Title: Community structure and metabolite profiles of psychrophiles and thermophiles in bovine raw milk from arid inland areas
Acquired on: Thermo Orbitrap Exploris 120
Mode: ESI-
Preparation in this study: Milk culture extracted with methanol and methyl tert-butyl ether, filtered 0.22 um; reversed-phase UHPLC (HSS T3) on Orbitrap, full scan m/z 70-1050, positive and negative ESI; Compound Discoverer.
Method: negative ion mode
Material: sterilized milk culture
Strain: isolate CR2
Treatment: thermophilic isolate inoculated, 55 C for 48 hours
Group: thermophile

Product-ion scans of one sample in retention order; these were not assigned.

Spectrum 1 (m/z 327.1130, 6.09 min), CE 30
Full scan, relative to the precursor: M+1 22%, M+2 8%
Mz 281.2848 Int 608
Mz 285.2725 Int 484
Mz 311.0286 Int 1000

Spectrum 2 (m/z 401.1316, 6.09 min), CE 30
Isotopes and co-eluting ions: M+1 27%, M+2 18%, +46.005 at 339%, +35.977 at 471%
Mz 251.0239 Int 50
Mz 269.0344 Int 1000
Mz 270.0353 Int 61

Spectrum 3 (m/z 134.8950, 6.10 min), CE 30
Mz 134.0477 Int 8
Mz 134.8676 Int 56
Mz 134.8951 Int 1000
Mz 134.9161 Int 6
Mz 134.9221 Int 7
Mz 134.9394 Int 6

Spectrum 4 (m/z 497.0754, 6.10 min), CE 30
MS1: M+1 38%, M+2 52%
Mz 79.9575 Int 35
Mz 94.9811 Int 37
Mz 274.8824 Int 65
Mz 329.0034 Int 35
Mz 461.0990 Int 1000
Mz 462.1015 Int 144
Mz 479.1110 Int 42

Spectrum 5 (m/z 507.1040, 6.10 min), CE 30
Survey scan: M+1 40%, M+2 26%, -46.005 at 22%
Mz 253.1464 Int 30
Mz 329.0042 Int 55
Mz 461.0988 Int 1000
Mz 462.1006 Int 145

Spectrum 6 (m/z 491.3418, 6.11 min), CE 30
Mz 433.2645 Int 1000
Mz 434.2646 Int 128

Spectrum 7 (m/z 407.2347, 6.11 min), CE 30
Mz 55.8991 Int 50
Mz 91.0806 Int 53
Mz 175.0750 Int 43
Mz 272.0942 Int 142
Mz 274.8822 Int 197
Mz 311.1543 Int 146
Mz 323.0934 Int 243
Mz 323.1371 Int 53
Mz 337.1498 Int 145
Mz 338.1183 Int 1000
Mz 338.1648 Int 327
Mz 398.8364 Int 50

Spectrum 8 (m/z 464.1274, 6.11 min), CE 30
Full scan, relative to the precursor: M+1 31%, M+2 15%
Mz 61.9886 Int 1000
Mz 281.2498 Int 45
Mz 405.2337 Int 51

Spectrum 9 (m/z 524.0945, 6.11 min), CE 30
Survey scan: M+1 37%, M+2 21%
Mz 61.9885 Int 1000
Mz 116.9291 Int 87
Mz 152.9966 Int 61
Mz 391.2349 Int 632
Mz 392.2383 Int 156
Mz 418.8456 Int 34
Mz 438.7072 Int 37
Mz 469.2122 Int 52
Mz 501.2231 Int 39

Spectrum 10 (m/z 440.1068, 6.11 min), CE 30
Mz 82.9081 Int 110
Mz 269.0360 Int 377
Mz 270.0349 Int 160
Mz 271.0299 Int 181
Mz 271.0621 Int 1000
Mz 272.0667 Int 192
Mz 303.0880 Int 947
Mz 304.0922 Int 232
Mz 342.1485 Int 379
Mz 370.1417 Int 199
Mz 397.2055 Int 268
Mz 407.1873 Int 449

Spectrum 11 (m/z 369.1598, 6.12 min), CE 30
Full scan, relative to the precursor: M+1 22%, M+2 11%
Mz 168.9899 Int 174
Mz 209.0684 Int 60
Mz 323.1562 Int 74
Mz 323.3328 Int 1000
Mz 324.3364 Int 51
Mz 326.1523 Int 46

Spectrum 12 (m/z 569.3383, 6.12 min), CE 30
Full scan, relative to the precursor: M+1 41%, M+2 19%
Mz 391.1692 Int 38
Mz 391.2351 Int 1000
Mz 392.2375 Int 104

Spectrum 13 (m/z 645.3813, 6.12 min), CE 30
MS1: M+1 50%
Mz 271.0645 Int 24
Mz 312.1410 Int 20
Mz 381.2101 Int 29
Mz 401.9926 Int 20
Mz 407.1871 Int 69
Mz 425.1981 Int 40
Mz 503.9624 Int 23
Mz 576.3097 Int 61
Mz 627.5183 Int 54
Mz 645.3813 Int 1000

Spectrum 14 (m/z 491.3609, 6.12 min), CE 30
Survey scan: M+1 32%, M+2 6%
Mz 433.2643 Int 1000
Mz 434.2662 Int 142

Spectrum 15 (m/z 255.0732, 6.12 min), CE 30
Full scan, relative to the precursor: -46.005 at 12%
Mz 63.5912 Int 902
Mz 71.6144 Int 781
Mz 78.0028 Int 791
Mz 123.5431 Int 1000

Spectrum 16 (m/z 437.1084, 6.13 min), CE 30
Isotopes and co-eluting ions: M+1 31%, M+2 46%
Mz 57.9636 Int 37
Mz 140.9660 Int 31
Mz 152.9961 Int 77
Mz 187.8965 Int 30
Mz 255.2332 Int 212
Mz 269.0344 Int 1000
Mz 270.0365 Int 68
Mz 401.1357 Int 42

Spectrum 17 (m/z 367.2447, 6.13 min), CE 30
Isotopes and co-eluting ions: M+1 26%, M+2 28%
Mz 53.2757 Int 903
Mz 85.4640 Int 872
Mz 93.1704 Int 843
Mz 157.9845 Int 1000

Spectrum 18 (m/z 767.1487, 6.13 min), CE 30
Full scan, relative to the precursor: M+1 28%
Mz 283.2664 Int 568
Mz 303.2336 Int 1000
Mz 304.2401 Int 294
Mz 353.3412 Int 155
Mz 421.0486 Int 344
Mz 441.0550 Int 306
Mz 461.0617 Int 468
Mz 481.0687 Int 391
Mz 503.0558 Int 534
Mz 512.7266 Int 140
Mz 521.0780 Int 332
Mz 541.0864 Int 409
Mz 561.0954 Int 284
Mz 599.0451 Int 525
Mz 600.0483 Int 160
Mz 713.1235 Int 235
Mz 734.9449 Int 141

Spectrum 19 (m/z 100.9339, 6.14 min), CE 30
Mz 59.0140 Int 6
Mz 73.0297 Int 16
Mz 100.9339 Int 1000

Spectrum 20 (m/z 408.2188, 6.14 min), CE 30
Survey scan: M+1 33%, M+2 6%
Mz 234.2321 Int 21
Mz 272.0938 Int 199
Mz 273.0753 Int 102
Mz 275.8793 Int 20
Mz 284.1423 Int 36
Mz 296.1339 Int 25
Mz 311.1541 Int 65
Mz 312.1393 Int 47
Mz 323.0918 Int 40
Mz 338.1169 Int 104
Mz 338.1620 Int 58
Mz 339.1158 Int 43
Mz 339.1604 Int 35
Mz 340.1317 Int 62
Mz 381.2098 Int 31
Mz 391.2368 Int 162
Mz 408.2205 Int 1000

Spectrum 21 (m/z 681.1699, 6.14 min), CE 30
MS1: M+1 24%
Mz 152.1423 Int 398
Mz 435.1064 Int 546
Mz 475.1150 Int 1000
Mz 495.1267 Int 884
Mz 591.5449 Int 394

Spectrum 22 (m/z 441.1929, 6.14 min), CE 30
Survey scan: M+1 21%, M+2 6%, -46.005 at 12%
Mz 59.0513 Int 49
Mz 59.0740 Int 51
Mz 59.0845 Int 54
Mz 146.9912 Int 53
Mz 272.0653 Int 73
Mz 289.0743 Int 163
Mz 370.1441 Int 58
Mz 376.0163 Int 58
Mz 397.2015 Int 439
Mz 398.1436 Int 141
Mz 398.2082 Int 64
Mz 408.1933 Int 64
Mz 423.1898 Int 104
Mz 441.1927 Int 1000

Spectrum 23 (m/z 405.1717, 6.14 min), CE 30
Mz 271.0329 Int 40
Mz 321.0780 Int 284
Mz 321.1255 Int 171
Mz 336.1491 Int 1000
Mz 336.2016 Int 31
Mz 337.1491 Int 53
Mz 390.1443 Int 113
Mz 405.1674 Int 546

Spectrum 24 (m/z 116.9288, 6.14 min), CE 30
Mz 99.9260 Int 22
Mz 116.9289 Int 1000

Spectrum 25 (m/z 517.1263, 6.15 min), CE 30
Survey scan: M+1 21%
Mz 138.8640 Int 181
Mz 185.0125 Int 169
Mz 269.0440 Int 296
Mz 343.8891 Int 193
Mz 347.0114 Int 1000
Mz 348.0126 Int 270
Mz 349.0118 Int 276
Mz 471.2128 Int 239

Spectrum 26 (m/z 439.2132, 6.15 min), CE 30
Mz 76.8730 Int 26
Mz 269.0338 Int 214
Mz 270.0351 Int 36
Mz 271.0332 Int 36
Mz 271.0634 Int 242
Mz 303.0884 Int 218
Mz 304.0923 Int 31
Mz 327.1278 Int 32
Mz 342.1494 Int 100
Mz 355.1234 Int 37
Mz 370.1449 Int 66
Mz 407.1866 Int 142
Mz 430.4956 Int 25
Mz 439.2169 Int 1000

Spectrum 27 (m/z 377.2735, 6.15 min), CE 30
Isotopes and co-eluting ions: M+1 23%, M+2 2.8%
Mz 53.2148 Int 811
Mz 53.4409 Int 812
Mz 95.6965 Int 859
Mz 175.2103 Int 897
Mz 265.5770 Int 1000
Mz 314.6189 Int 852
Mz 317.0865 Int 838
Mz 357.8324 Int 789

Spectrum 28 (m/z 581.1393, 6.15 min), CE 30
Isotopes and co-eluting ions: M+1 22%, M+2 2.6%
Mz 230.2339 Int 238
Mz 315.0625 Int 352
Mz 335.0697 Int 305
Mz 355.0753 Int 1000
Mz 375.0823 Int 316

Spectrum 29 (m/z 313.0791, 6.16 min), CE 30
Mz 74.9908 Int 80
Mz 91.0223 Int 1000
Mz 297.0474 Int 56

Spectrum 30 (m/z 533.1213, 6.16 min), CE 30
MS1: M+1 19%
Mz 61.9887 Int 385
Mz 103.0404 Int 217
Mz 133.0736 Int 162
Mz 201.0414 Int 1000
Mz 255.2339 Int 285
Mz 274.8816 Int 232
Mz 396.2026 Int 245
Mz 397.1967 Int 197
Mz 401.0430 Int 574
Mz 419.0500 Int 192
Mz 469.2128 Int 999

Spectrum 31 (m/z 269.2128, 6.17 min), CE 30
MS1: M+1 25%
Mz 201.0424 Int 26
Mz 269.2138 Int 1000

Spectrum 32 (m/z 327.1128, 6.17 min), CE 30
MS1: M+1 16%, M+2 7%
Mz 73.9447 Int 286
Mz 165.0206 Int 278
Mz 281.2874 Int 346
Mz 286.0228 Int 354
Mz 311.0293 Int 1000

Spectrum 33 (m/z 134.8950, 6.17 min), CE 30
Mz 134.0479 Int 7
Mz 134.8676 Int 62
Mz 134.8951 Int 1000
Mz 134.9161 Int 5
Mz 134.9222 Int 7
Mz 134.9397 Int 6

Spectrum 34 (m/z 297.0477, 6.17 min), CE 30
Mz 75.0836 Int 19
Mz 149.0099 Int 152
Mz 187.2211 Int 19
Mz 194.9405 Int 21
Mz 251.2393 Int 23
Mz 264.9849 Int 151
Mz 281.0167 Int 345
Mz 282.0185 Int 30
Mz 297.0481 Int 1000

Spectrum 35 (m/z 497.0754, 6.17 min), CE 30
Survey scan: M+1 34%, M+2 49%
Mz 94.9813 Int 40
Mz 100.9341 Int 40
Mz 274.8813 Int 80
Mz 283.2656 Int 65
Mz 329.0024 Int 37
Mz 347.0123 Int 44
Mz 461.0990 Int 1000
Mz 462.1002 Int 121
Mz 479.1139 Int 44

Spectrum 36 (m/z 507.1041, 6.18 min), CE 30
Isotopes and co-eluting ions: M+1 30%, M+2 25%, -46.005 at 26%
Mz 329.0002 Int 73
Mz 347.0114 Int 37
Mz 461.0996 Int 1000
Mz 462.0995 Int 167

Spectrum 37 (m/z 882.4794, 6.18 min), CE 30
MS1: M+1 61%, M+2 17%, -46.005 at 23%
Mz 92.9432 Int 38
Mz 245.1314 Int 51
Mz 283.2623 Int 38
Mz 304.2263 Int 35
Mz 331.2660 Int 78
Mz 344.1960 Int 42
Mz 361.2233 Int 51
Mz 413.8560 Int 41
Mz 491.2665 Int 50
Mz 541.5363 Int 32
Mz 590.3370 Int 69
Mz 607.3606 Int 335
Mz 836.4728 Int 1000
Mz 836.6666 Int 61
Mz 837.4766 Int 253

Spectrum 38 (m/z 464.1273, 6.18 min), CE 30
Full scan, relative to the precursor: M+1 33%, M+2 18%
Mz 61.9886 Int 1000
Mz 405.2326 Int 76

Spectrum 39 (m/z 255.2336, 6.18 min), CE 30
Mz 106.9696 Int 41
Mz 255.2335 Int 1000

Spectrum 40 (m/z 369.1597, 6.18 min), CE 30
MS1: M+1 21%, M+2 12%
Mz 116.9291 Int 40
Mz 168.9905 Int 129
Mz 281.2491 Int 82
Mz 323.1541 Int 106
Mz 323.3331 Int 1000
Mz 324.3354 Int 46
Mz 325.2201 Int 38
Mz 351.3280 Int 42

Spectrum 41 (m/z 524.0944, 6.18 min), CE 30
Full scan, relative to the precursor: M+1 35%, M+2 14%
Mz 61.9885 Int 1000
Mz 79.8964 Int 42
Mz 116.9295 Int 123
Mz 152.9970 Int 36
Mz 342.3086 Int 38
Mz 391.2345 Int 708
Mz 392.2368 Int 215

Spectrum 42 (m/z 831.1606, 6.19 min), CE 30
Mz 168.0436 Int 171
Mz 279.2336 Int 1000
Mz 280.2374 Int 154
Mz 281.2492 Int 180
Mz 283.2648 Int 396
Mz 284.2685 Int 56
Mz 508.3407 Int 32
Mz 771.6407 Int 531

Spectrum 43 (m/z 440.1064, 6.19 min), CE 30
Mz 269.0358 Int 414
Mz 270.0358 Int 146
Mz 271.0327 Int 154
Mz 271.0630 Int 1000
Mz 272.0660 Int 238
Mz 303.0888 Int 860
Mz 304.0931 Int 133
Mz 342.1492 Int 351
Mz 343.1503 Int 160
Mz 370.1440 Int 294
Mz 397.2063 Int 180
Mz 398.1384 Int 128
Mz 407.1866 Int 560
Mz 408.1901 Int 157

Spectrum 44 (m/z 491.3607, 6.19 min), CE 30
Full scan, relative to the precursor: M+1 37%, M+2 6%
Mz 433.2643 Int 1000
Mz 434.2667 Int 133

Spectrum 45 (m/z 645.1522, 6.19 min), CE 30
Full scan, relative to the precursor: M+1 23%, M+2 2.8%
Mz 105.9071 Int 183
Mz 226.9153 Int 195
Mz 319.0569 Int 322
Mz 326.7833 Int 173
Mz 346.9206 Int 609
Mz 359.0683 Int 302
Mz 379.0745 Int 148
Mz 381.2096 Int 214
Mz 388.9707 Int 1000
Mz 399.0825 Int 682
Mz 400.0862 Int 360
Mz 407.1886 Int 596
Mz 419.0887 Int 428
Mz 420.0911 Int 254
Mz 425.1994 Int 436
Mz 439.0908 Int 187
Mz 446.3488 Int 169
Mz 461.0098 Int 245
Mz 479.1115 Int 262
Mz 480.1122 Int 253
Mz 576.3070 Int 471
Mz 627.5221 Int 308

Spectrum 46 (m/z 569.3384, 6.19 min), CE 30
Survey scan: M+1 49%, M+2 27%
Mz 391.1689 Int 34
Mz 391.2353 Int 1000
Mz 392.2357 Int 114
Mz 505.3246 Int 32
Mz 523.3311 Int 54

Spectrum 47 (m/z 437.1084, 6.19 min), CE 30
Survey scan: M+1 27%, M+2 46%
Mz 152.9963 Int 140
Mz 241.2175 Int 56
Mz 255.2341 Int 103
Mz 269.0346 Int 1000
Mz 269.0714 Int 41
Mz 270.0368 Int 72
Mz 401.1285 Int 47

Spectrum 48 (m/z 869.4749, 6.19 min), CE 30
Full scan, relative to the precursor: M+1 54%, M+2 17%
Mz 164.9861 Int 15
Mz 206.9967 Int 10
Mz 225.0085 Int 104
Mz 282.8984 Int 10
Mz 303.2333 Int 15
Mz 331.2641 Int 57
Mz 332.2672 Int 15
Mz 494.3652 Int 17
Mz 559.2607 Int 26
Mz 591.2490 Int 55
Mz 809.6516 Int 14
Mz 869.4744 Int 1000

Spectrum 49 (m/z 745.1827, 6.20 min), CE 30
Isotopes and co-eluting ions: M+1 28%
Mz 144.9021 Int 84
Mz 253.2183 Int 356
Mz 255.2338 Int 216
Mz 267.2340 Int 177
Mz 281.2497 Int 1000
Mz 282.2533 Int 134
Mz 283.2645 Int 171
Mz 341.2402 Int 87
Mz 399.0856 Int 89
Mz 439.0979 Int 161
Mz 519.1193 Int 195
Mz 539.1273 Int 398
Mz 580.9828 Int 91

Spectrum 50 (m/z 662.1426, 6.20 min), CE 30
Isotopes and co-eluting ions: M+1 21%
Mz 189.1436 Int 386
Mz 511.1665 Int 1000
Mz 512.1701 Int 493

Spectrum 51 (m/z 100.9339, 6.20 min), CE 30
Mz 73.0296 Int 14
Mz 100.9339 Int 1000

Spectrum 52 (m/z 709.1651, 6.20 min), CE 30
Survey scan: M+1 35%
Mz 120.0653 Int 288
Mz 163.1383 Int 307
Mz 225.0081 Int 1000
Mz 241.2175 Int 370
Mz 255.2334 Int 344
Mz 274.8803 Int 434
Mz 383.0662 Int 387
Mz 388.9655 Int 717
Mz 423.0837 Int 825
Mz 443.0904 Int 854
Mz 453.1470 Int 386
Mz 463.0939 Int 813
Mz 503.1115 Int 427
Mz 523.1165 Int 857
Mz 537.2746 Int 333
Mz 541.2534 Int 665
Mz 574.2663 Int 278

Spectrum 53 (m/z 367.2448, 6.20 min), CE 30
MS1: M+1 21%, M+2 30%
Mz 73.9084 Int 1000
Mz 97.0307 Int 995

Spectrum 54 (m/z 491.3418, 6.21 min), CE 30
Mz 433.2643 Int 1000
Mz 434.2660 Int 148

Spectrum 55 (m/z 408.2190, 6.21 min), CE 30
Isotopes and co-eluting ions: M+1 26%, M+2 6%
Mz 245.0829 Int 11
Mz 272.0935 Int 176
Mz 273.0767 Int 136
Mz 274.8814 Int 10
Mz 275.8802 Int 13
Mz 284.1423 Int 30
Mz 296.1323 Int 12
Mz 310.1449 Int 15
Mz 311.1557 Int 78
Mz 312.1342 Int 35
Mz 323.0926 Int 25
Mz 323.1384 Int 11
Mz 324.1319 Int 11
Mz 325.1093 Int 23
Mz 338.1161 Int 60
Mz 338.1634 Int 45
Mz 339.1143 Int 24
Mz 339.1595 Int 60
Mz 340.1336 Int 39
Mz 381.2086 Int 21
Mz 391.2356 Int 158
Mz 408.2205 Int 1000

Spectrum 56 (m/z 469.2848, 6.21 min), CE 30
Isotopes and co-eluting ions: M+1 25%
Mz 66.8887 Int 15
Mz 96.9607 Int 23
Mz 100.9342 Int 50
Mz 337.1528 Int 18
Mz 407.2358 Int 48
Mz 469.2870 Int 1000

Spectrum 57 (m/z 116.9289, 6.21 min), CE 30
Mz 99.9261 Int 21
Mz 116.9290 Int 1000

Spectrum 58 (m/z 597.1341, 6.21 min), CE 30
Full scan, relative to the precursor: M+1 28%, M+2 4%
Mz 80.9128 Int 503
Mz 185.1676 Int 485
Mz 222.2215 Int 459
Mz 431.0963 Int 711
Mz 551.3136 Int 1000

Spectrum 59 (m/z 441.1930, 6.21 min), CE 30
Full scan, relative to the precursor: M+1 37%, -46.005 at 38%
Mz 104.8873 Int 50
Mz 272.0678 Int 71
Mz 286.0872 Int 103
Mz 289.0746 Int 183
Mz 304.0931 Int 73
Mz 332.6663 Int 52
Mz 336.1482 Int 58
Mz 397.2036 Int 435
Mz 398.1409 Int 79
Mz 441.1926 Int 1000

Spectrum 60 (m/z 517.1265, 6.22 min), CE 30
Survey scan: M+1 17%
Mz 178.9721 Int 263
Mz 305.2412 Int 237
Mz 347.0122 Int 1000
Mz 349.0115 Int 324
Mz 385.1229 Int 284

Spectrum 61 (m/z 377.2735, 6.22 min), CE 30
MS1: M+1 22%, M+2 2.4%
Mz 51.3155 Int 833
Mz 53.6763 Int 871
Mz 67.7620 Int 1000
Mz 161.5008 Int 781
Mz 334.1613 Int 841

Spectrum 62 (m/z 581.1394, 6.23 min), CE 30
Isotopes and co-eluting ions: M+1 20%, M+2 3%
Mz 64.9516 Int 492
Mz 116.9292 Int 574
Mz 152.9963 Int 577
Mz 220.0221 Int 490
Mz 223.9453 Int 536
Mz 355.0755 Int 1000

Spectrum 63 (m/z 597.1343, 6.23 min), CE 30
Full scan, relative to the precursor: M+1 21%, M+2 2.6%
Mz 102.9466 Int 705
Mz 116.9291 Int 923
Mz 280.7019 Int 578
Mz 287.0306 Int 849
Mz 307.0372 Int 686
Mz 551.3107 Int 1000
